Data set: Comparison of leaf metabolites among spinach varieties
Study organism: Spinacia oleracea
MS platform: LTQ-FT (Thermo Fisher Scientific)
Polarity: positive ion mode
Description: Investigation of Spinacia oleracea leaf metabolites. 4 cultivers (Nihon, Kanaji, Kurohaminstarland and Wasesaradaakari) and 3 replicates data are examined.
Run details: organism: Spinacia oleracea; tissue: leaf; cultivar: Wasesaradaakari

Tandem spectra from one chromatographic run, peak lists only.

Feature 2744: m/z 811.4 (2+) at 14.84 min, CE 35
MZ;Relative
666.6;0.189
680.2;0.578
680.9;0.123
723.0;0.188
736.7;1.000
737.5;0.349
788.5;0.247
793.3;0.072
794.2;0.048
802.0;0.041
995.4;0.048
1066.5;0.080
1164.6;0.099
1165.5;0.209
1166.5;0.065
1221.7;0.060
1222.5;0.094

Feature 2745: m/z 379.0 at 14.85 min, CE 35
MZ;Relative
310.0;0.304
311.0;1.000

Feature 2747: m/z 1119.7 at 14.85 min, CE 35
MZ;Relative
780.9;1.000
893.2;0.454
1101.7;0.971

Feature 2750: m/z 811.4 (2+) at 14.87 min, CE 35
MZ;Relative
666.2;0.092
679.9;0.125
680.5;0.367
722.8;0.097
728.0;0.052
736.9;1.000
788.3;0.136
788.9;0.093
794.0;0.061
1066.5;0.050
1164.5;0.047
1165.5;0.138
1222.6;0.053

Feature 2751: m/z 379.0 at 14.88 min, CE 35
MZ;Relative
310.0;0.314
311.0;1.000

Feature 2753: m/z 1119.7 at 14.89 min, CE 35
MZ;Relative
635.0;0.325
829.4;1.000
869.3;0.094
951.5;0.370
1012.9;0.834

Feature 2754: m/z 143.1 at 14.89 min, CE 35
MZ;Relative
97.2;0.043
102.2;0.135
122.6;0.094
125.2;1.000

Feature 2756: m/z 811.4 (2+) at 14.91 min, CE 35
MZ;Relative
666.3;0.162
679.8;0.091
680.5;0.630
723.0;0.193
728.0;0.058
736.8;1.000
737.4;0.282
788.3;0.144
789.1;0.062
793.7;0.076
802.1;0.046
1065.6;0.060
1066.5;0.064
1164.5;0.103
1165.5;0.195
1166.6;0.043
1222.5;0.079

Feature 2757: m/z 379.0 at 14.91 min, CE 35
MZ;Relative
310.1;0.438
311.0;1.000

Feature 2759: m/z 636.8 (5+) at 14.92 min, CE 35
MZ;Relative
279.7;0.143
587.6;0.172
608.0;0.139
612.6;0.145
613.7;0.147
616.8;0.292
619.2;0.195
621.5;0.243
622.8;0.172
624.8;0.671
628.1;0.318
770.9;0.363
774.0;0.149
778.8;0.209
791.8;0.243
869.1;0.187
875.3;1.000
876.2;0.354

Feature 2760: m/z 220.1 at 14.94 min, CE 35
MZ;Relative
90.2;0.396
116.2;0.050
174.1;0.058
184.1;0.285
202.1;1.000

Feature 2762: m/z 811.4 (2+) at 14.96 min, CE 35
MZ;Relative
666.2;0.115
680.2;0.402
680.9;0.159
722.7;0.113
728.0;0.045
736.9;1.000
788.2;0.148
789.0;0.061
793.6;0.074
1066.5;0.067
1164.5;0.066
1165.5;0.176
1166.6;0.063
1222.5;0.063

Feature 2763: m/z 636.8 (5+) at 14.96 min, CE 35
MZ;Relative
279.7;0.160
616.4;0.157
621.1;0.233
623.0;0.302
624.7;0.565
626.3;0.118
628.2;0.352
734.9;0.162
739.2;0.126
745.0;0.156
762.2;0.170
766.4;0.264
770.6;0.129
771.3;0.184
860.7;0.122
875.4;1.000
876.3;0.240
932.7;0.224

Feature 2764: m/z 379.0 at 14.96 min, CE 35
MZ;Relative
310.0;0.316
311.0;1.000

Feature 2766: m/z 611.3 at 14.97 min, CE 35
MZ;Relative
195.2;0.118
196.2;0.095
197.3;0.042
365.2;0.057
366.2;0.052
367.2;0.100
369.2;0.086
370.2;0.055
397.2;0.378
398.2;0.685
399.2;0.837
437.3;0.069
438.2;0.122
448.2;0.180
449.2;0.635
450.1;1.000
578.4;0.051
579.2;0.335

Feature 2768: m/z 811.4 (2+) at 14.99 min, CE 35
MZ;Relative
666.2;0.171
666.9;0.041
680.2;0.560
680.9;0.183
723.0;0.192
727.9;0.072
736.8;1.000
737.5;0.327
788.5;0.240
793.6;0.109
794.5;0.050
1065.4;0.053
1066.5;0.095
1164.5;0.081
1165.5;0.198
1166.5;0.059
1221.5;0.041
1222.5;0.085

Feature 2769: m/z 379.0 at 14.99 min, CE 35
MZ;Relative
310.1;0.457
311.0;1.000

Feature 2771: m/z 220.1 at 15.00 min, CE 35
MZ;Relative
90.2;0.381
174.1;0.044
184.1;0.300
202.1;1.000

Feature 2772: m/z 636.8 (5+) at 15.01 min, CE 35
MZ;Relative
279.8;0.246
617.1;0.333
621.5;0.212
624.6;0.951
626.4;0.552
628.3;0.381
738.2;0.361
739.2;0.211
755.9;0.209
760.5;0.307
767.4;0.229
770.7;0.363
771.6;0.263
778.4;0.288
869.4;0.366
875.4;1.000
876.2;0.343
932.6;0.340

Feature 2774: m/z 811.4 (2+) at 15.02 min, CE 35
MZ;Relative
666.3;0.206
680.2;0.492
681.0;0.175
722.7;0.163
728.1;0.064
736.7;1.000
737.5;0.374
788.5;0.276
793.2;0.066
794.0;0.084
1065.4;0.053
1066.5;0.070
1164.5;0.072
1165.5;0.220
1166.5;0.071
1222.5;0.131

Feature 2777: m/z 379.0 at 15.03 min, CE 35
MZ;Relative
310.0;0.362
311.0;1.000

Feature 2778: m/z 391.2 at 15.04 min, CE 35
MZ;Relative
149.2;1.000
167.1;0.218
259.7;0.109
268.2;0.048
279.0;0.203
303.2;0.043
309.2;0.058
310.1;0.071
327.8;0.054
331.0;0.043
332.8;0.100
345.3;0.064
346.6;0.095
347.2;0.069
349.0;0.069
365.0;0.217
373.0;0.154
381.9;0.079

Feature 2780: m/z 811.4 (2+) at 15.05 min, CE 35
MZ;Relative
666.2;0.134
680.2;0.434
681.0;0.128
722.8;0.098
727.9;0.064
736.9;1.000
788.3;0.141
789.0;0.057
793.5;0.066
995.5;0.041
1164.5;0.070
1165.5;0.178
1222.5;0.067

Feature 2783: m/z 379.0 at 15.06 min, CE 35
MZ;Relative
310.1;0.412
311.0;1.000

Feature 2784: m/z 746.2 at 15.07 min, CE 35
MZ;Relative
261.0;1.000
285.0;0.057
287.1;0.101
311.2;0.132
322.2;0.064
370.7;0.074
397.1;0.063
407.0;0.067
414.5;0.066
417.0;0.076
450.7;0.074
455.0;0.088
507.2;0.058
515.3;0.061
562.7;0.114
666.2;0.061
710.2;0.149
733.7;0.070

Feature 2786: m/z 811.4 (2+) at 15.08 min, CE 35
MZ;Relative
666.2;0.130
666.9;0.050
680.2;0.436
680.9;0.113
722.8;0.083
723.5;0.046
727.9;0.051
736.9;1.000
737.9;0.041
788.3;0.141
788.9;0.066
793.6;0.094
1065.3;0.043
1066.4;0.084
1164.5;0.072
1165.5;0.146
1166.5;0.043
1222.5;0.088

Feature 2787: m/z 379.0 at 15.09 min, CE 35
MZ;Relative
310.0;0.307
311.0;1.000

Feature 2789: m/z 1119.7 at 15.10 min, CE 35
MZ;Relative
795.0;0.206
987.2;1.000
1074.4;0.497
1101.7;0.847

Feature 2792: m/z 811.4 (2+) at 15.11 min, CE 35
MZ;Relative
666.4;0.198
679.8;0.149
680.5;0.447
723.0;0.159
727.8;0.049
728.7;0.044
736.8;1.000
737.5;0.341
788.5;0.224
793.5;0.128
1065.6;0.070
1066.5;0.055
1164.5;0.106
1165.5;0.181
1166.5;0.081
1222.6;0.074

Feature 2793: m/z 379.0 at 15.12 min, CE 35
MZ;Relative
310.0;0.294
311.0;1.000

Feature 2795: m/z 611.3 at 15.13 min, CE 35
MZ;Relative
195.2;0.132
196.2;0.104
236.3;0.093
365.2;0.092
366.3;0.104
367.2;0.129
369.2;0.094
370.2;0.095
397.2;0.383
398.2;0.772
399.2;0.946
437.3;0.090
438.2;0.121
448.3;0.307
449.2;1.000
450.3;0.987
578.3;0.073
579.2;0.519

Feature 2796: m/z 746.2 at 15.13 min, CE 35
MZ;Relative
257.1;0.122
261.0;1.000
287.1;0.213
379.1;0.098
382.2;0.151
414.9;0.085
432.3;0.107
450.8;0.116
509.0;0.081
524.2;0.083
624.8;0.089
657.5;0.129
662.3;0.107
675.2;0.130
719.9;0.076
727.3;0.131
733.6;0.134
743.1;0.112

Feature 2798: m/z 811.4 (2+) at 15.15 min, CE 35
MZ;Relative
665.8;0.047
666.5;0.117
680.2;0.491
680.9;0.158
723.0;0.197
728.0;0.064
736.8;1.000
737.4;0.328
788.5;0.258
793.6;0.100
1066.6;0.075
1164.5;0.083
1165.5;0.186
1166.5;0.041
1222.6;0.085

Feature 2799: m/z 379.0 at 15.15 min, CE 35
MZ;Relative
310.0;0.337
310.9;1.000

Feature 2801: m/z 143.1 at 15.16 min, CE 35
MZ;Relative
97.2;0.087
102.2;0.141
122.1;0.054
122.8;0.060
125.2;1.000

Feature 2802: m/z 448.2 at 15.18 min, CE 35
MZ;Relative
136.3;0.125
253.2;0.097
316.2;0.173
317.2;0.064
358.1;0.050
377.3;0.063
380.9;0.043
389.7;0.361
394.6;0.062
403.6;1.000
439.2;0.219

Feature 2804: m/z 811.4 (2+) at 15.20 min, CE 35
MZ;Relative
666.3;0.141
680.2;0.480
680.9;0.178
722.7;0.127
723.5;0.048
728.1;0.044
736.8;1.000
737.5;0.328
788.5;0.231
793.7;0.101
995.4;0.058
1066.6;0.089
1164.5;0.077
1165.5;0.209
1166.5;0.085
1221.6;0.041
1222.5;0.103

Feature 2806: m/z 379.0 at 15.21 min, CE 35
MZ;Relative
310.0;0.305
311.1;1.000

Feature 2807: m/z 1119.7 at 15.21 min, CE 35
MZ;Relative
700.8;1.000
1031.3;0.733

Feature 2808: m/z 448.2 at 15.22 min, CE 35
MZ;Relative
136.2;0.143
253.3;0.094
381.1;0.072
389.7;0.483
394.5;0.047
403.6;1.000
404.2;0.052
432.2;0.043
439.2;0.246

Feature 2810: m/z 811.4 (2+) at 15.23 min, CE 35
MZ;Relative
666.1;0.105
680.4;0.508
722.8;0.118
723.5;0.065
728.0;0.043
736.9;1.000
737.9;0.043
788.3;0.199
789.1;0.067
793.6;0.081
1066.5;0.048
1164.5;0.083
1165.5;0.130
1166.5;0.048
1221.7;0.044
1222.5;0.069

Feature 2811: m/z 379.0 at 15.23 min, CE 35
MZ;Relative
310.0;0.333
311.0;1.000

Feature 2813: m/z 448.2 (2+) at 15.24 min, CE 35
MZ;Relative
136.2;0.098
253.1;0.067
381.0;0.046
389.7;0.375
403.5;1.000
439.2;0.200
568.2;0.041
586.2;0.070
643.2;0.627
806.2;0.749

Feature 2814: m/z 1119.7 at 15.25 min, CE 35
MZ;Relative
1101.4;1.000

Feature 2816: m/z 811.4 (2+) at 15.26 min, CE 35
MZ;Relative
666.3;0.157
680.2;0.537
681.0;0.151
722.8;0.106
736.8;1.000
737.5;0.226
788.3;0.138
789.0;0.070
793.7;0.076
794.5;0.047
1066.5;0.064
1164.5;0.107
1165.6;0.203
1222.6;0.102

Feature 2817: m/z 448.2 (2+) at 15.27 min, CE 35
MZ;Relative
136.3;0.103
253.2;0.074
381.1;0.047
389.7;0.350
403.6;1.000
432.2;0.058
439.2;0.207
586.3;0.054
643.2;0.605
806.3;0.626

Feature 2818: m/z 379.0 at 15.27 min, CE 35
MZ;Relative
310.0;0.338
311.1;1.000

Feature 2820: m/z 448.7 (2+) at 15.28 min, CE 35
MZ;Relative
136.3;0.069
253.1;0.057
389.8;0.346
403.8;1.000
432.1;0.063
439.3;0.154
586.1;0.048
643.2;0.341
644.2;0.128
806.2;0.480
807.2;0.172

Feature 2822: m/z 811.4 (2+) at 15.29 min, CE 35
MZ;Relative
666.2;0.127
666.9;0.043
680.2;0.455
680.8;0.151
722.8;0.159
723.5;0.043
728.0;0.080
736.8;1.000
737.4;0.249
788.5;0.218
793.6;0.081
1065.4;0.041
1066.4;0.047
1164.5;0.077
1165.5;0.149
1166.5;0.070
1222.5;0.098

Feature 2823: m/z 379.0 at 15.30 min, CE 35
MZ;Relative
310.1;0.398
311.0;1.000

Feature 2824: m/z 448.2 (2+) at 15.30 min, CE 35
MZ;Relative
136.2;0.112
253.1;0.080
381.2;0.045
389.7;0.306
403.6;1.000
439.2;0.200
504.8;0.054
620.8;0.056
643.2;0.545
806.3;0.725

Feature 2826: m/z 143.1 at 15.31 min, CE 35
MZ;Relative
97.3;0.048
102.2;0.087
125.1;1.000

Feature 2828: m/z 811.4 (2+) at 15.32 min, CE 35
MZ;Relative
666.4;0.172
679.8;0.134
680.5;0.534
722.8;0.135
723.5;0.046
728.1;0.068
736.3;0.139
736.9;1.000
738.0;0.065
788.3;0.149
789.0;0.060
793.3;0.053
793.9;0.064
1066.4;0.061
1164.5;0.079
1165.5;0.169
1166.5;0.052
1222.6;0.083

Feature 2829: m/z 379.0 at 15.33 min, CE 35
MZ;Relative
310.0;0.314
311.0;1.000

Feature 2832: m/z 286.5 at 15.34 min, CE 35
MZ;Relative
174.9;0.559
189.2;0.243
219.2;0.458
223.1;0.336
224.9;0.722
231.4;0.206
240.2;0.396
241.1;0.494
242.1;0.263
243.2;0.432
244.1;0.370
248.5;0.366
258.3;0.441
263.8;0.227
268.1;0.743
269.2;0.981
271.1;0.299
277.3;1.000

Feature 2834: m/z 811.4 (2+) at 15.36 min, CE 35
MZ;Relative
666.5;0.186
680.2;0.562
680.9;0.206
722.9;0.128
723.6;0.047
728.5;0.062
736.8;1.000
737.4;0.297
788.3;0.211
788.9;0.050
793.6;0.130
1065.4;0.052
1066.5;0.090
1164.7;0.127
1165.6;0.195
1166.6;0.065
1222.6;0.086

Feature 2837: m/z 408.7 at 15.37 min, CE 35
MZ;Relative
246.7;0.070
336.2;1.000
336.8;0.274
385.8;0.660
390.1;0.051
399.7;0.050
400.3;0.043

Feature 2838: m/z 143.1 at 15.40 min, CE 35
MZ;Relative
97.3;0.070
102.2;0.109
122.8;0.042
125.2;1.000

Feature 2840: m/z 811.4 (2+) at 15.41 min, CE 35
MZ;Relative
666.3;0.130
680.2;0.546
681.0;0.152
722.7;0.137
723.4;0.043
727.9;0.061
736.8;1.000
737.4;0.351
788.4;0.219
793.7;0.116
995.4;0.044
1065.5;0.046
1066.4;0.060
1164.5;0.090
1165.5;0.192
1166.5;0.065
1221.6;0.043
1222.6;0.083

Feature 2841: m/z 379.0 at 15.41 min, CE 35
MZ;Relative
310.0;0.336
311.0;1.000

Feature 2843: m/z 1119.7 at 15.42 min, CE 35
MZ;Relative
485.3;0.327
667.3;0.178
889.1;0.561
902.3;1.000
1061.3;0.494

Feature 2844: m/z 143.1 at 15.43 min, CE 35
MZ;Relative
97.1;0.064
102.2;0.123
122.6;0.056
125.2;1.000

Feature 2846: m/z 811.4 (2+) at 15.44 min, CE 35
MZ;Relative
666.4;0.137
680.2;0.505
681.0;0.200
722.8;0.155
723.5;0.068
728.2;0.101
736.7;1.000
737.5;0.264
788.3;0.212
789.1;0.065
793.5;0.092
1065.3;0.059
1066.4;0.085
1164.6;0.108
1165.5;0.155
1166.6;0.051
1222.5;0.074
1223.5;0.056

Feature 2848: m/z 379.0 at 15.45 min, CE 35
MZ;Relative
310.0;0.334
311.0;1.000

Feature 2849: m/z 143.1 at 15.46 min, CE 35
MZ;Relative
97.3;0.071
102.2;0.132
115.2;0.045
122.8;0.040
125.1;1.000

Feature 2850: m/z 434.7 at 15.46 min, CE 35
MZ;Relative
226.4;0.054
298.2;0.048
308.1;0.075
313.2;0.064
326.2;0.818
328.7;0.116
331.2;1.000
332.4;0.040
382.3;0.057

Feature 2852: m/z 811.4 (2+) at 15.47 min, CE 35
MZ;Relative
666.6;0.136
680.2;0.572
680.9;0.123
723.0;0.196
728.0;0.044
736.7;1.000
737.5;0.313
788.5;0.256
793.2;0.079
794.0;0.057
1065.5;0.044
1066.5;0.071
1164.6;0.114
1165.5;0.183
1166.5;0.059
1221.6;0.041
1222.6;0.066

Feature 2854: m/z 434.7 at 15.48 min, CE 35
MZ;Relative
226.2;0.072
308.2;0.052
313.3;0.043
326.1;0.730
328.7;0.112
331.2;1.000
382.2;0.045

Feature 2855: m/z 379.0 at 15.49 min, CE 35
MZ;Relative
310.0;0.314
310.9;1.000

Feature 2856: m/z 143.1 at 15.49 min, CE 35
MZ;Relative
97.2;0.047
102.2;0.118
122.5;0.079
125.2;1.000

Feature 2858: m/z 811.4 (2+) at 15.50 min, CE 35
MZ;Relative
666.5;0.152
680.2;0.558
681.0;0.161
722.9;0.162
736.7;1.000
737.6;0.316
788.5;0.305
793.6;0.086
1065.5;0.052
1066.6;0.085
1164.7;0.104
1165.5;0.166
1166.6;0.048
1222.6;0.073

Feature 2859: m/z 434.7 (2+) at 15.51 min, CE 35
MZ;Relative
213.1;0.041
226.2;0.079
308.2;0.046
313.2;0.064
326.1;0.566
328.7;0.144
331.2;0.897
538.2;0.762
543.2;1.000
656.3;0.065

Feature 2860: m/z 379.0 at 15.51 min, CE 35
MZ;Relative
310.1;0.387
311.0;1.000

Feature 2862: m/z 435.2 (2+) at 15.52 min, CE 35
MZ;Relative
226.2;0.063
326.1;0.679
327.3;0.101
328.7;0.136
331.2;1.000
332.3;0.116
382.4;0.049
425.8;0.079
538.1;0.702
539.3;0.157
543.2;0.954
544.3;0.234
656.3;0.044
